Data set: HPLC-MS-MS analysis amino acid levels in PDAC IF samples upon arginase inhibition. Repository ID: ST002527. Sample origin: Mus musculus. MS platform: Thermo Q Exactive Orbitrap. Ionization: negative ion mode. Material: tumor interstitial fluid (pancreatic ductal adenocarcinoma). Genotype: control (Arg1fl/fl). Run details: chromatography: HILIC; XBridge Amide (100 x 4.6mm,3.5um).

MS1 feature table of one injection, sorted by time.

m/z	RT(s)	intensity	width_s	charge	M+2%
125.9001	715	4.5e4	10	-	-
130.0226	715	2.9e4	24	-	-
178.0861	715	2.0e4	37	-	-
285.2708	715	2.0e4	55	-	-
115.0209	715	1.6e4	51	-	-
88.9362	716	6.8e4	18	-	-
133.0101	716	1.9e4	27	-	-
89.0473	718	9.3e4	12	-	-
138.0511	718	7.7e4	16	-	-
89.0027	718	6.9e4	7	-	-
139.0998	718	4.0e4	13	-	-
60.0199	718	3.5e4	19	-	-
140.9859	718	2.0e4	15	-	-
101.0243	719	5.2e5	21	-	-
138.0891	719	1.6e5	16	-	-
304.1878	719	1.8e4	25	-	-
174.0408	719	1.5e4	25	-	-
235.1155	721	2.7e4	33	-	-
307.1511	721	2.1e4	22	-	-
126.0198	721	1.4e4	21	-	-
182.1156	722	2.4e4	30	-	-
121.0138	722	2.3e4	24	-	-
294.0288	722	1.6e4	43	-	-
138.1385	724	5.1e4	13	-	-
138.1058	724	3.4e4	22	-	-
96.9221	724	1.7e4	56	-	-
152.1091	725	1.2e5	27	-	-
89.0018	725	9.5e4	10	-	-
146.0956	725	3.6e4	27	-	-
152.1154	725	3.2e4	24	-	-
182.1093	726	7.3e4	28	-	-
243.0752	726	6.5e4	28	-	-
89.0342	726	5.5e4	10	-	-
114.9363	726	5.4e4	25	-	-
265.1157	726	5.0e4	25	-	-
173.1044	726	3.7e4	27	-	-
251.0894	726	3.4e4	27	-	-
241.0859	726	3.4e4	24	-	-
241.0712	726	1.9e4	36	-	-
121.0137	726	1.7e4	25	-	-
303.0877	726	1.5e4	27	-	-
89.0479	728	8.4e4	12	-	-
89.0143	728	4.9e4	13	-	-
125.9001	728	4.6e4	25	-	-
281.0897	728	4.4e4	33	-	-
219.0890	728	3.8e4	27	-	-
89.2008	728	2.6e4	9	-	-
203.0567	728	2.5e4	39	-	-
257.0452	728	1.9e4	22	-	-
159.1139	730	1.9e5	24	1	-
227.1013	730	7.1e4	27	-	-
319.0637	730	2.8e4	19	-	-
133.0194	730	2.5e4	22	-	-
155.0081	730	1.7e4	19	-	-
130.0922	730	1.6e4	18	-	-
89.0022	731	9.9e4	27	-	-
89.0150	731	6.4e4	26	-	-
88.9374	731	4.0e4	33	-	-
241.2172	731	1.7e4	111	-	-
249.1002	731	1.6e4	18	-	-
418.0180	733	1.5e4	37	-	-
141.0123	734	4.0e4	12	-	-
151.0262	734	1.8e4	81	-	-
156.0303	734	1.7e4	11	-	-
135.0300	737	4.6e4	11	-	-
268.9012	737	1.9e4	124	-	-
89.0344	739	5.2e4	20	-	-
110.8989	739	3.9e4	68	-	-
371.1051	740	1.8e4	22	-	-
101.0243	742	4.9e5	12	-	-
89.0013	742	7.1e4	15	-	-
241.0304	742	2.0e4	96	-	-
98.9718	743	5.1e5	16	-	-
140.9862	745	2.4e4	34	-	-
114.9363	746	5.6e4	50	-	-
135.0300	746	4.9e4	8	-	-
60.0197	746	2.9e4	17	-	-
96.9601	746	1.6e4	119	-	-
88.6344	746	1.5e4	17	-	-
121.0133	747	1.8e4	23	-	-
141.0114	749	5.7e4	56	-	-
156.9841	749	2.9e4	102	-	-
137.1046	750	6.4e5	18	-	-
74.0249	750	5.5e5	43	-	-
140.9726	750	2.0e4	20	-	-
138.0502	750	2.0e4	23	-	-
140.8406	750	1.5e4	29	-	-
123.0272	750	1.4e4	18	-	-
176.9493	752	1.3e5	70	-	-
178.9450	752	8.6e4	23	-	-
125.9002	752	4.3e4	12	-	-
323.1461	752	1.6e4	20	-	-
89.0341	754	5.4e4	14	-	-
296.9376	754	2.6e4	14	-	-
124.0015	754	1.4e4	35	-	-
238.9116	755	2.7e4	18	-	-
215.0148	755	1.7e4	47	-	-
155.0080	755	1.5e4	49	-	-
100.9686	757	2.2e4	42	-	-
133.0194	757	1.8e4	17	-	-
